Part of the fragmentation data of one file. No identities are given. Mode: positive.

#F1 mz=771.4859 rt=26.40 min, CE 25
771.486; 100

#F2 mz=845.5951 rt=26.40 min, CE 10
845.518; 7 / 845.595; 100

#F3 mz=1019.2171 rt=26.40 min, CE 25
227.196; 16 / 286.986; 25 / 297.027; 15 / 353.035; 33 / 370.939; 11 /
371.046; 57 / 394.063; 11 / 427.055; 38 / 445.066; 13 / 501.074; 64 /
502.074; 9 / 559.062; 20 / 575.093; 100 / 576.094; 17

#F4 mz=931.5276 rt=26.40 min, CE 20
227.196; 3 / 286.986; 100 / 304.997; 3 / 931.527; 36

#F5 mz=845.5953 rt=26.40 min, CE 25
87.039; 1 / 89.055; 1 / 227.197; 1 / 228.200; 1 / 283.260; 2 /
845.595; 100

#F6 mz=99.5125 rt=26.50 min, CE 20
57.935; 100 / 58.933; 17 / 75.946; 2 / 82.065; 2

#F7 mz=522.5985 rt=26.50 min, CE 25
522.598; 100

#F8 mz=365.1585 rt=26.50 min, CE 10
51.972; 2 / 52.065; 1 / 64.989; 1 / 72.002; 1 / 73.968; 1 /
87.929; 2 / 133.154; 1 / 169.841; 2 / 179.036; 2 / 198.843; 1 /
296.866; 1 / 322.674; 1 / 360.810; 2 / 365.158; 100

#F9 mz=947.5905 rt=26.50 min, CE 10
299.058; 1 / 355.066; 1 / 429.085; 3 / 503.105; 2 / 947.591; 100

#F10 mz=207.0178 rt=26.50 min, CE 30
84.960; 4 / 98.962; 3 / 102.956; 2 / 115.964; 100 / 116.972; 9 /
133.975; 14 / 138.980; 3 / 139.988; 3 / 156.991; 11

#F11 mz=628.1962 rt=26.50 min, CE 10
60.927; 3 / 64.098; 3 / 178.211; 4 / 203.134; 3 / 223.064; 28 /
274.177; 4 / 297.083; 6 / 355.069; 8 / 366.770; 3 / 371.102; 100 /
429.088; 3 / 445.121; 21 / 470.968; 3 / 512.357; 3

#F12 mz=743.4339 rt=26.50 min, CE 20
80.947; 1 / 89.059; 4 / 133.085; 4 / 177.111; 1 / 184.073; 4 /
283.262; 2 / 286.990; 1 / 311.294; 9 / 312.297; 2 / 313.273; 1 /
369.351; 1 / 375.214; 1 / 487.377; 1 / 743.433; 100

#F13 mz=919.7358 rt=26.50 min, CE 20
89.058; 2 / 133.085; 2 / 184.072; 2 / 277.215; 5 / 278.219; 4 /
311.293; 9 / 317.208; 73 / 318.211; 6 / 337.166; 7 / 339.182; 2 /
341.304; 5 / 343.223; 5 / 637.479; 9 / 919.735; 100

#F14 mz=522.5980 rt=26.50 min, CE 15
67.884; 1 / 95.978; 1 / 147.863; 1 / 149.117; 1 / 168.172; 1 /
283.960; 1 / 302.084; 1 / 306.895; 1 / 346.312; 1 / 377.773; 1 /
380.840; 1 / 434.164; 1 / 443.537; 1 / 522.598; 100

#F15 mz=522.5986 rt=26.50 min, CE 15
80.948; 1 / 103.051; 1 / 119.061; 1 / 148.967; 1 / 200.031; 1 /
205.855; 1 / 205.866; 1 / 306.894; 1 / 342.914; 1 / 347.785; 1 /
382.687; 1 / 383.301; 1 / 436.481; 1 / 522.598; 100

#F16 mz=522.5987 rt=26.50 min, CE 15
107.975; 1 / 123.904; 1 / 261.259; 2 / 400.194; 2 / 433.327; 2 /
452.314; 2 / 472.539; 2 / 522.598; 100

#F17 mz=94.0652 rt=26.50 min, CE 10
71.029; 3 / 94.065; 100

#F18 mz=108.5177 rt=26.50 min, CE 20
51.940; 14 / 58.033; 12 / 67.935; 28 / 80.049; 14 / 83.093; 9 /
85.007; 33 / 86.007; 100 / 95.133; 10 / 101.972; 12

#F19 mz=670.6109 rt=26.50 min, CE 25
71.085; 1 / 87.044; 3 / 89.059; 4 / 133.085; 4 / 184.072; 2 /
282.279; 2 / 283.263; 21 / 284.266; 3 / 301.177; 3 / 301.213; 3 /
302.181; 2 / 302.217; 1 / 303.193; 1 / 670.610; 100

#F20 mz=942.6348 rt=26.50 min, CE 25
57.065; 8 / 71.080; 24 / 85.096; 16 / 87.039; 43 / 89.054; 100 /
121.060; 6 / 131.065; 13 / 133.081; 73 / 147.076; 7 / 165.086; 7 /
175.092; 7 / 177.107; 19 / 247.201; 23 / 291.228; 33

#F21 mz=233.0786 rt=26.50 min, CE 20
59.987; 4 / 84.960; 10 / 119.002; 7 / 163.028; 26 / 175.131; 5 /
175.805; 5 / 186.044; 8 / 189.044; 8 / 194.911; 6 / 207.055; 28 /
212.921; 8 / 215.089; 8 / 215.899; 4 / 233.079; 100

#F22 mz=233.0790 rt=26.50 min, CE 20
84.960; 9 / 119.002; 5 / 145.018; 6 / 163.028; 29 / 186.044; 7 /
189.044; 20 / 194.911; 17 / 195.910; 8 / 207.055; 22 / 210.899; 11 /
212.922; 8 / 215.089; 5 / 231.055; 7 / 233.079; 100

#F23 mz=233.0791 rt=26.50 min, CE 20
84.960; 10 / 119.002; 7 / 145.018; 6 / 163.028; 30 / 176.901; 8 /
181.039; 7 / 189.044; 23 / 194.912; 14 / 195.909; 5 / 207.054; 24 /
209.979; 9 / 212.922; 10 / 215.089; 7 / 233.080; 100

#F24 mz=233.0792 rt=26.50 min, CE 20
84.960; 6 / 119.002; 7 / 145.018; 6 / 153.029; 7 / 163.028; 31 /
181.038; 4 / 189.044; 13 / 194.912; 10 / 195.910; 4 / 207.054; 25 /
209.979; 8 / 212.922; 5 / 215.089; 9 / 233.080; 100

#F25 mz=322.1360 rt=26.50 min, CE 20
62.898; 2 / 68.030; 2 / 97.101; 2 / 129.883; 2 / 178.229; 3 /
254.309; 2 / 258.845; 3 / 275.854; 4 / 276.856; 8 / 277.096; 5 /
278.100; 3 / 299.062; 6 / 299.873; 4 / 322.135; 100

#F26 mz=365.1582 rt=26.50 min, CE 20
80.948; 2 / 108.036; 1 / 139.081; 2 / 169.883; 2 / 178.124; 1 /
178.227; 8 / 289.001; 1 / 304.064; 2 / 306.734; 2 / 322.303; 2 /
326.688; 2 / 365.158; 100

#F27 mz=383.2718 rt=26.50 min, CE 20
107.850; 5 / 118.086; 4 / 123.921; 5 / 138.001; 5 / 146.124; 5 /
147.082; 6 / 159.021; 100 / 176.060; 5 / 178.225; 7 / 271.146; 11 /
296.790; 5 / 327.079; 13 / 336.895; 5 / 383.276; 7

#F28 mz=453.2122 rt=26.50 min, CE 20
66.090; 1 / 90.977; 1 / 127.874; 1 / 165.990; 1 / 166.945; 1 /
171.129; 1 / 199.041; 1 / 249.297; 1 / 352.932; 1 / 397.753; 1 /
406.849; 1 / 435.332; 1 / 445.499; 1 / 453.211; 100

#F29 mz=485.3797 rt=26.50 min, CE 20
130.064; 2 / 172.805; 2 / 189.172; 2 / 193.224; 2 / 198.884; 1 /
308.112; 2 / 386.060; 2 / 429.088; 2 / 482.770; 2 / 485.382; 100

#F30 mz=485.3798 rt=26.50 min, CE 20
92.935; 2 / 95.936; 1 / 114.066; 3 / 125.890; 2 / 230.120; 2 /
298.765; 2 / 318.200; 2 / 384.099; 2 / 404.059; 2 / 426.496; 2 /
438.824; 2 / 444.874; 2 / 485.381; 100

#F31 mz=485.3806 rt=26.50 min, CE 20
133.086; 2 / 155.028; 1 / 240.729; 2 / 249.737; 2 / 284.249; 2 /
296.146; 2 / 439.843; 2 / 453.310; 1 / 485.381; 100

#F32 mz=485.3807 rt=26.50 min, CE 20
71.049; 1 / 142.034; 3 / 196.914; 3 / 382.979; 3 / 428.828; 3 /
485.381; 100

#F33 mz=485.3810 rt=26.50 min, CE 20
67.886; 1 / 67.994; 1 / 70.924; 1 / 256.211; 1 / 287.221; 1 /
322.083; 1 / 337.240; 1 / 340.242; 1 / 365.969; 1 / 369.981; 1 /
451.837; 1 / 469.930; 1 / 476.372; 1 / 485.381; 100

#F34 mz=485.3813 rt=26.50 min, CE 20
130.972; 3 / 133.086; 3 / 141.925; 3 / 223.012; 3 / 236.980; 3 /
250.135; 3 / 287.809; 3 / 290.898; 3 / 338.097; 3 / 348.702; 3 /
398.856; 3 / 424.100; 3 / 434.231; 3 / 485.381; 100

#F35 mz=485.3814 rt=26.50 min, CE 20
53.052; 2 / 70.057; 2 / 82.027; 2 / 96.057; 2 / 97.030; 2 /
119.983; 2 / 125.075; 2 / 133.868; 2 / 186.212; 2 / 323.047; 2 /
337.074; 2 / 352.830; 2 / 373.320; 2 / 485.381; 100

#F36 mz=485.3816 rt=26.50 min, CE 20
50.964; 3 / 76.954; 2 / 110.128; 4 / 119.968; 2 / 163.873; 4 /
178.211; 4 / 246.860; 4 / 268.024; 4 / 293.220; 4 / 319.122; 3 /
336.188; 4 / 377.076; 4 / 423.056; 4 / 485.382; 100

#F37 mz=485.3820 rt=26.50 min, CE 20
51.995; 1 / 80.948; 1 / 103.125; 1 / 109.051; 1 / 113.954; 1 /
116.920; 1 / 133.086; 1 / 174.905; 1 / 211.909; 1 / 320.706; 2 /
419.162; 1 / 462.133; 2 / 468.363; 2 / 485.382; 100

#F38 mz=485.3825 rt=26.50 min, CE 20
58.961; 4 / 68.049; 2 / 102.876; 4 / 112.970; 3 / 128.946; 5 /
206.127; 4 / 283.923; 4 / 283.939; 4 / 393.900; 4 / 428.288; 4 /
436.445; 4 / 456.978; 4 / 468.124; 4 / 485.382; 100

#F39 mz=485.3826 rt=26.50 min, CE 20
66.059; 3 / 78.008; 3 / 92.931; 3 / 178.225; 11 / 189.802; 3 /
258.250; 4 / 294.180; 3 / 342.998; 4 / 463.127; 4 / 485.381; 100

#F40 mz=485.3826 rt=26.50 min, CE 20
51.989; 2 / 70.969; 1 / 136.884; 2 / 140.934; 1 / 167.166; 2 /
177.971; 2 / 294.884; 1 / 308.802; 1 / 349.896; 2 / 417.173; 2 /
431.774; 2 / 443.299; 2 / 485.382; 100

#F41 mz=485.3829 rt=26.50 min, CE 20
63.013; 1 / 65.028; 1 / 153.921; 2 / 159.186; 2 / 181.997; 2 /
254.097; 2 / 303.703; 1 / 322.287; 2 / 349.850; 2 / 394.841; 2 /
480.810; 2 / 485.382; 100

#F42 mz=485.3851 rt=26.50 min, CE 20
63.047; 1 / 75.032; 1 / 77.090; 1 / 84.057; 1 / 89.060; 1 /
99.090; 1 / 138.850; 1 / 158.187; 1 / 235.116; 1 / 250.846; 1 /
481.524; 1 / 485.382; 100

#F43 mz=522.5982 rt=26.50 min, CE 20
60.953; 1 / 75.898; 1 / 93.113; 1 / 162.071; 1 / 170.032; 1 /
178.226; 5 / 204.041; 1 / 212.910; 1 / 403.388; 1 / 409.456; 1 /
449.108; 1 / 474.582; 1 / 484.874; 1 / 522.598; 100

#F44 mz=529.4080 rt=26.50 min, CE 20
54.948; 2 / 90.977; 4 / 99.988; 4 / 149.839; 2 / 178.212; 4 /
183.026; 4 / 322.803; 2 / 416.200; 4 / 421.214; 4 / 529.408; 100

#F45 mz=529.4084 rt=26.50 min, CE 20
130.075; 4 / 201.106; 4 / 279.889; 4 / 439.521; 4 / 449.297; 4 /
480.789; 5 / 520.652; 5 / 529.408; 100

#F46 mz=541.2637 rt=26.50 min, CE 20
59.037; 3 / 89.060; 5 / 117.014; 3 / 125.031; 3 / 162.136; 3 /
294.183; 3 / 299.253; 3 / 304.716; 3 / 396.914; 3 / 402.348; 3 /
436.790; 3 / 465.210; 3 / 514.176; 3 / 541.263; 100

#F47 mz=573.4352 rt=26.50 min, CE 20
89.060; 7 / 133.086; 7 / 154.924; 6 / 160.198; 9 / 177.112; 6 /
178.215; 8 / 189.937; 6 / 208.960; 4 / 288.924; 7 / 338.803; 6 /
357.146; 6 / 511.041; 6 / 556.413; 6 / 573.435; 100

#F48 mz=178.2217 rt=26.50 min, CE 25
76.925; 45 / 88.021; 90 / 109.969; 52 / 113.964; 46 / 122.060; 47 /
127.980; 55 / 136.087; 56 / 145.991; 53 / 150.066; 47 / 150.996; 62 /
154.936; 100 / 155.053; 42 / 155.934; 74 / 155.975; 41

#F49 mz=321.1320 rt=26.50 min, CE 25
90.977; 2 / 184.890; 5 / 189.044; 5 / 207.055; 6 / 215.059; 2 /
233.070; 19 / 251.081; 3 / 256.845; 10 / 257.844; 3 / 259.086; 2 /
274.856; 8 / 275.855; 4 / 277.096; 21 / 321.132; 100

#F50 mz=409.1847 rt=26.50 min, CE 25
80.948; 4 / 90.977; 3 / 105.920; 1 / 112.102; 2 / 136.011; 2 /
136.048; 2 / 183.857; 2 / 249.936; 2 / 326.798; 2 / 331.899; 2 /
340.771; 2 / 343.915; 2 / 344.799; 2 / 409.184; 100

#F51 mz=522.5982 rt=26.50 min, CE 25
70.977; 2 / 107.967; 4 / 113.871; 3 / 160.977; 2 / 167.796; 3 /
178.226; 12 / 193.180; 3 / 230.057; 4 / 271.072; 2 / 320.080; 2 /
395.942; 3 / 409.805; 4 / 481.043; 3 / 522.598; 100

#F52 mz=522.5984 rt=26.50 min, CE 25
72.056; 1 / 73.082; 2 / 118.966; 1 / 232.968; 1 / 253.231; 2 /
260.256; 1 / 298.881; 1 / 336.771; 1 / 419.399; 1 / 471.328; 2 /
472.344; 2 / 501.608; 2 / 509.768; 1 / 522.598; 100

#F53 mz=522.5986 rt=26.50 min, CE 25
71.898; 4 / 100.997; 4 / 164.132; 4 / 164.830; 5 / 178.226; 4 /
184.006; 4 / 242.044; 4 / 322.860; 4 / 336.308; 4 / 363.177; 4 /
421.367; 4 / 437.216; 4 / 522.598; 100

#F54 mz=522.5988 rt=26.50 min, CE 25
58.048; 1 / 59.086; 3 / 82.945; 3 / 126.850; 3 / 226.198; 2 /
238.951; 2 / 274.218; 2 / 361.846; 2 / 387.806; 2 / 406.900; 2 /
414.398; 2 / 434.934; 2 / 522.598; 100

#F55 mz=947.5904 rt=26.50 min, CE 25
59.044; 1 / 89.054; 2 / 133.081; 1 / 264.264; 1 / 286.986; 12 /
302.961; 13 / 311.290; 3 / 312.294; 1 / 320.962; 5 / 341.301; 1 /
587.224; 2 / 607.193; 3 / 879.496; 2 / 947.590; 100

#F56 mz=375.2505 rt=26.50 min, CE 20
90.976; 1 / 238.907; 1 / 375.250; 100

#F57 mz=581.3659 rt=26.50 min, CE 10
444.864; 1 / 512.935; 1 / 572.401; 1 / 581.366; 100

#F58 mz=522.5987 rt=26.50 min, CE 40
80.948; 2 / 86.921; 1 / 90.977; 3 / 140.028; 1 / 184.239; 2 /
251.021; 1 / 270.315; 2 / 297.932; 1 / 298.347; 2 / 452.333; 1 /
471.320; 1 / 507.559; 1 / 518.348; 2 / 522.598; 100

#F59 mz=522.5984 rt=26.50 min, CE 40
80.948; 2 / 90.977; 3 / 101.940; 2 / 131.023; 2 / 162.103; 2 /
163.850; 2 / 178.226; 2 / 260.888; 2 / 298.344; 2 / 330.174; 2 /
388.765; 2 / 432.176; 2 / 474.554; 2 / 522.598; 100

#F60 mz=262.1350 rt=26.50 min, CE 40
58.909; 1 / 84.960; 3 / 92.967; 1 / 97.085; 2 / 115.875; 2 /
147.847; 2 / 175.045; 2 / 191.086; 2 / 211.984; 2 / 262.134; 100

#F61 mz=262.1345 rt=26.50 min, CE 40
58.898; 1 / 84.960; 5 / 88.003; 2 / 112.849; 2 / 125.998; 2 /
133.009; 1 / 178.225; 5 / 219.061; 2 / 262.135; 100

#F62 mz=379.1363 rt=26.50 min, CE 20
80.947; 1 / 89.059; 1 / 90.976; 1 / 136.048; 2 / 195.122; 1 /
379.136; 100

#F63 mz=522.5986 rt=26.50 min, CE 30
90.081; 1 / 101.048; 1 / 113.890; 2 / 117.114; 1 / 207.174; 2 /
307.219; 2 / 357.666; 2 / 429.252; 2 / 492.127; 2 / 502.939; 2 /
510.083; 2 / 517.136; 2 / 520.398; 2 / 522.598; 100

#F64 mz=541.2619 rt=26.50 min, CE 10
271.153; 2 / 327.201; 5 / 397.294; 6 / 541.262; 100

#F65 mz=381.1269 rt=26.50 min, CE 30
54.999; 5 / 70.915; 4 / 80.948; 7 / 82.893; 4 / 101.919; 5 /
124.882; 4 / 143.980; 5 / 162.899; 3 / 173.079; 100 / 184.889; 12 /
228.999; 23 / 230.994; 10 / 238.997; 6 / 362.937; 4

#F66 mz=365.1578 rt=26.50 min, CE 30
80.948; 12 / 82.945; 3 / 88.889; 3 / 90.977; 8 / 108.086; 3 /
171.181; 3 / 178.215; 5 / 184.889; 4 / 185.888; 3 / 266.775; 3 /
277.096; 6 / 321.122; 3 / 331.819; 3 / 365.158; 100

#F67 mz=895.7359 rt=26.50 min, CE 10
894.724; 10 / 895.735; 100

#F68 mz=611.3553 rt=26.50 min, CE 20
89.059; 2 / 133.085; 2 / 221.084; 3 / 222.084; 1 / 239.094; 3 /
240.095; 1 / 262.252; 1 / 299.061; 2 / 300.062; 1 / 311.294; 2 /
355.069; 15 / 356.070; 17 / 357.067; 7 / 611.355; 100

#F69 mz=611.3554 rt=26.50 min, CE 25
73.046; 1 / 89.059; 2 / 133.085; 2 / 149.044; 1 / 221.084; 3 /
239.094; 3 / 285.009; 2 / 299.061; 3 / 300.062; 2 / 311.294; 2 /
355.069; 12 / 356.070; 14 / 357.067; 6 / 611.355; 100

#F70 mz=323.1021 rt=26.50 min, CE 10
276.866; 4 / 277.096; 100 / 281.861; 6 / 282.859; 4 / 282.905; 13 /
294.875; 4 / 299.870; 10 / 300.063; 3 / 300.870; 10 / 300.916; 7 /
323.102; 37

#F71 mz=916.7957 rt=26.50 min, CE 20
135.116; 4 / 179.142; 23 / 184.072; 5 / 261.220; 7 / 277.215; 100 /
278.219; 9 / 283.262; 41 / 313.273; 4 / 339.289; 5 / 351.252; 6 /
577.518; 23 / 589.482; 22 / 615.498; 23 / 616.501; 5

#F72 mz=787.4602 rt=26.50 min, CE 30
81.069; 3 / 86.096; 5 / 89.059; 9 / 95.085; 4 / 109.100; 3 /
120.965; 5 / 133.085; 5 / 184.073; 78 / 185.076; 3 / 264.268; 7 /
283.263; 4 / 311.294; 23 / 312.297; 5 / 787.460; 100

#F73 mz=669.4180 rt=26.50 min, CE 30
89.056; 1 / 121.061; 1 / 133.083; 1 / 185.151; 1 / 283.260; 1 /
301.175; 2 / 669.418; 100

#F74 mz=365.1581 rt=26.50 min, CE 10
296.866; 2 / 365.158; 100

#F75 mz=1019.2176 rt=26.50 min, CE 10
226.946; 2 / 376.956; 2 / 501.074; 12 / 502.074; 1 / 575.093; 26 /
576.093; 4 / 683.431; 1 / 1019.217; 100

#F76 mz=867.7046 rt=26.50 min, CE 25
71.085; 4 / 87.043; 7 / 89.059; 14 / 133.085; 11 / 184.072; 5 /
261.220; 4 / 277.215; 4 / 305.247; 5 / 317.208; 100 / 318.211; 10 /
319.224; 8 / 611.464; 21 / 612.468; 4 / 867.704; 47

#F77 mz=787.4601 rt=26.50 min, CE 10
133.085; 1 / 184.072; 35 / 311.293; 2 / 369.351; 1 / 787.460; 100

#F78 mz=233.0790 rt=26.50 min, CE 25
56.965; 17 / 84.960; 32 / 100.991; 17 / 119.002; 39 / 137.012; 14 /
145.018; 30 / 163.028; 100 / 175.131; 12 / 176.901; 11 / 186.044; 12 /
189.044; 36 / 194.911; 32 / 207.054; 40 / 212.922; 19

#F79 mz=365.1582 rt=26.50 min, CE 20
80.948; 2 / 178.227; 2 / 220.935; 1 / 365.158; 100

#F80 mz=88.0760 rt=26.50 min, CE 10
70.065; 4 / 88.076; 100

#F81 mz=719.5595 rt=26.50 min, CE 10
89.059; 1 / 133.085; 1 / 177.111; 1 / 178.228; 1 / 184.073; 1 /
351.216; 3 / 369.351; 6 / 370.355; 1 / 719.558; 100

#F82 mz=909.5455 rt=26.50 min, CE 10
283.015; 4 / 429.086; 1 / 430.086; 1 / 431.084; 1 / 432.084; 1 /
649.514; 3 / 909.545; 100

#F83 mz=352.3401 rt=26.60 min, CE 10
114.066; 5 / 178.224; 3 / 282.893; 3 / 284.815; 3 / 310.818; 12 /
310.876; 5 / 311.817; 5 / 328.829; 6 / 328.886; 12 / 329.324; 16 /
329.827; 5 / 329.885; 4 / 329.923; 3 / 352.340; 100

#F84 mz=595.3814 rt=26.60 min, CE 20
184.073; 1 / 595.381; 100

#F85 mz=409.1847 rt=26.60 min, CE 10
71.884; 1 / 105.114; 1 / 178.226; 3 / 219.923; 1 / 240.903; 2 /
329.760; 1 / 340.862; 1 / 367.813; 2 / 368.865; 2 / 369.061; 1 /
374.030; 1 / 385.948; 1 / 390.942; 1 / 409.184; 100

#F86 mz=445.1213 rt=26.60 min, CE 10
178.227; 4 / 214.919; 2 / 341.018; 9 / 359.030; 32 / 362.849; 12 /
363.847; 5 / 380.860; 22 / 381.858; 10 / 398.870; 5 / 399.869; 2 /
403.876; 4 / 404.874; 3 / 429.090; 100 / 445.121; 52

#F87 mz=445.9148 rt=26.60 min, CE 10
63.003; 6 / 173.078; 6 / 178.225; 18 / 213.760; 6 / 220.137; 6 /
228.998; 69 / 239.904; 9 / 240.275; 6 / 296.866; 10 / 297.864; 14 /
377.927; 100 / 400.962; 6 / 428.308; 8 / 445.914; 100

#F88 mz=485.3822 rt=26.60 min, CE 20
485.382; 100

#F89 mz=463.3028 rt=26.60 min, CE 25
171.137; 2 / 463.303; 100

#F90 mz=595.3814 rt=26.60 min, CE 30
184.073; 1 / 595.381; 100

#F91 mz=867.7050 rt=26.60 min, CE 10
227.200; 2 / 405.331; 1 / 867.704; 100

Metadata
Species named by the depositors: Homo sapiens
Data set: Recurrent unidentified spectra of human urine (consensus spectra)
